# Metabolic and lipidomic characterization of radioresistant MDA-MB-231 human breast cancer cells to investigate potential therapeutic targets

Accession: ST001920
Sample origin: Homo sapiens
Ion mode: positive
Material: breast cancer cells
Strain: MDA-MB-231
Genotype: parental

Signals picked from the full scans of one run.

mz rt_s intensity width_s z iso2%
681.1 113 1.7e4 2 - -
748.3 113 1.7e4 4 - -
778.1 113 1.6e4 2 - -
785.7 113 3.1e4 3 - -
592.6 113 3.0e4 5 - -
775.0 113 2.7e4 5 1 -
824.5 113 2.1e4 3 - -
735.4 113 2.1e4 3 - -
607.3 113 2.0e4 5 - -
1068.7 113 1.9e4 1 - -
1058.4 113 1.8e4 3 - -
1033.4 113 1.8e4 1 - -
826.8 113 1.7e4 2 - -
720.9 113 1.7e4 0 - -
1034.1 113 1.7e4 5 - -
808.4 114 2.8e4 2 1 -
798.4 114 2.5e4 5 - -
748.5 114 2.4e4 5 - -
584.7 114 2.2e4 3 - -
1035.1 114 1.8e4 3 - -
1039.8 114 1.8e4 4 - -
1155.9 114 1.8e4 2 - -
839.0 114 1.7e4 1 - -
520.6 114 1.6e4 3 - -
480.6 114 1.6e4 2 - -
522.6 114 1.6e4 3 - -
720.5 114 3.2e4 5 - -
1014.2 114 2.4e4 1 - -
812.4 114 2.2e4 3 - -
627.4 114 1.8e4 2 - -
791.9 114 1.6e4 3 - -
816.8 114 3.2e4 5 - -
1035.8 114 2.7e4 3 - -
896.2 114 2.3e4 6 - -
825.2 114 2.1e4 2 - -
795.9 114 1.9e4 3 - -
987.4 114 1.9e4 6 - -
596.1 114 1.7e4 4 - -
537.0 114 1.6e4 5 - -
843.9 114 1.6e4 1 - -
1014.5 114 3.4e4 2 - -
1008.6 114 3.1e4 3 - -
822.6 114 3.0e4 6 1 -
799.2 114 2.9e4 2 - -
768.5 114 2.6e4 2 - -
817.1 114 2.5e4 3 - -
706.7 114 2.3e4 2 - -
798.0 114 1.9e4 6 - -
679.3 114 1.9e4 4 - -
640.9 114 1.9e4 2 - -
606.9 114 1.7e4 3 - -
840.8 114 1.6e4 1 - -
1059.3 114 1.6e4 2 - -
746.5 114 3.4e4 5 - -
815.8 114 2.3e4 3 - -
754.6 114 2.0e4 2 - -
1043.1 114 1.9e4 2 - -
1070.3 114 1.9e4 4 1 -
945.1 114 1.7e4 2 - -
598.1 114 1.6e4 3 - -
1041.3 114 2.0e4 2 - -
623.0 114 1.9e4 7 - -
562.5 114 1.6e4 3 - -
789.8 114 2.5e4 3 - -
626.6 114 2.0e4 7 - -
749.4 114 1.7e4 1 - -
622.4 114 1.6e4 4 - -
578.4 114 3.5e4 3 - -
785.4 114 3.2e4 4 - -
624.8 114 3.2e4 3 1 -
895.4 114 2.9e4 4 - -
718.4 114 2.6e4 4 - -
640.6 114 2.0e4 2 - -
615.9 114 2.0e4 6 - -
551.5 114 1.8e4 0 - -
687.1 114 1.8e4 4 - -
778.2 114 1.7e4 1 - -
1070.7 114 1.7e4 6 - -
1168.7 114 1.6e4 1 - -
827.1 114 1.6e4 1 - -
691.2 114 1.6e4 1 - -
816.5 115 3.0e4 1 - -
832.0 115 2.8e4 3 - -
985.3 115 2.6e4 6 1 -
732.0 115 2.3e4 1 - -
608.1 115 2.2e4 4 - -
775.2 115 2.1e4 5 - -
671.0 115 2.0e4 6 - -
504.6 115 1.9e4 4 - -
805.6 115 1.9e4 5 - -
1043.6 115 1.9e4 6 - -
897.0 115 1.8e4 3 - -
1008.2 115 1.7e4 2 - -
1072.5 115 1.7e4 4 - -
1032.5 115 1.7e4 2 1 -
521.7 115 1.6e4 2 - -
747.9 115 1.6e4 1 - -
1028.1 115 1.6e4 3 - -
762.1 115 3.4e4 3 - -
609.7 115 3.2e4 6 - -
611.7 115 3.0e4 2 - -
1033.6 115 2.1e4 3 - -
480.9 115 2.0e4 1 - -
720.0 115 1.9e4 2 - -
1041.0 115 1.9e4 3 - -
703.5 115 1.8e4 3 - -
756.6 115 1.8e4 3 - -
641.8 115 1.6e4 2 - -
580.5 115 1.6e4 4 - -
720.3 115 3.1e4 2 - -
895.7 115 3.1e4 5 - -
759.3 115 3.0e4 3 - -
1009.8 115 2.9e4 5 - -
815.2 115 2.6e4 4 - -
790.3 115 2.5e4 2 - -
777.2 115 2.2e4 2 - -
796.4 115 2.2e4 5 - -
622.6 115 2.1e4 5 - -
647.1 115 1.8e4 5 - -
840.5 115 1.8e4 2 - -
632.8 115 1.8e4 3 - -
812.8 115 1.8e4 2 - -
617.6 115 1.6e4 1 - -
834.3 115 2.6e4 2 - -
747.6 115 2.4e4 3 - -
730.7 115 2.3e4 3 - -
586.2 115 2.2e4 3 - -
824.9 115 2.1e4 6 - -
1038.9 115 2.1e4 2 - -
1169.5 115 1.8e4 4 1 -
1087.2 115 1.8e4 3 - -
1027.1 115 1.7e4 2 - -
617.3 115 1.7e4 2 - -
757.8 115 1.7e4 4 - -
1085.8 115 1.7e4 2 - -
538.3 115 1.6e4 3 - -
611.5 115 2.3e4 4 - -
601.0 115 2.1e4 6 - -
598.6 115 2.0e4 2 - -
775.5 115 1.9e4 3 - -
1008.7 115 1.7e4 1 - -
795.6 115 1.7e4 2 - -
1089.5 115 1.6e4 1 - -
808.5 115 3.3e4 5 - -
592.3 115 3.0e4 2 - -
810.5 115 2.8e4 4 1 -
577.6 115 2.3e4 2 - -
480.6 115 2.0e4 3 - -
797.1 115 2.0e4 3 - -
812.0 115 1.7e4 2 - -
606.4 115 1.7e4 3 - -
721.3 115 1.7e4 5 - -
592.9 115 3.1e4 5 - -
762.4 115 3.0e4 5 1 -
577.3 115 2.6e4 3 - -
576.8 115 2.5e4 5 - -
680.0 115 2.4e4 5 - -
614.7 115 2.2e4 5 - -
625.4 115 2.0e4 4 - -
640.8 115 1.8e4 3 - -
1057.0 115 1.7e4 2 - -
485.0 115 1.7e4 2 - -
597.9 115 1.7e4 3 - -
600.3 115 1.7e4 6 - -
1014.0 115 3.2e4 6 1 -
814.9 115 2.9e4 5 - -
579.2 115 2.8e4 2 - -
986.5 115 2.2e4 5 - -
1037.6 115 2.2e4 6 1 -
835.4 115 2.2e4 6 - -
1072.7 115 2.0e4 3 - -
532.3 115 1.9e4 3 - -
504.7 115 1.8e4 1 - -
617.0 115 1.8e4 3 - -
735.5 115 1.8e4 2 - -
706.2 115 1.8e4 6 - -
763.4 115 1.7e4 3 1 -
719.7 115 1.7e4 1 - -
689.0 115 1.7e4 1 - -
791.1 115 1.6e4 2 - -
797.6 116 2.0e4 4 - -
1088.2 116 1.9e4 4 - -
1037.0 116 1.9e4 4 - -
591.7 116 1.8e4 6 - -
1042.2 116 1.8e4 2 - -
1036.8 116 1.7e4 2 - -
585.0 116 2.7e4 6 - -
508.6 116 2.5e4 5 - -
772.5 116 2.0e4 6 - -
606.8 116 1.9e4 2 - -
793.6 116 1.9e4 3 - -
773.5 116 1.9e4 4 - -
597.1 116 1.8e4 4 - -
641.4 116 2.2e4 4 - -
684.1 116 2.1e4 5 - -
579.5 116 1.9e4 5 - -
769.5 116 1.9e4 6 - -
813.8 116 1.9e4 3 - -
763.0 116 1.8e4 1 - -
628.3 116 1.8e4 2 - -
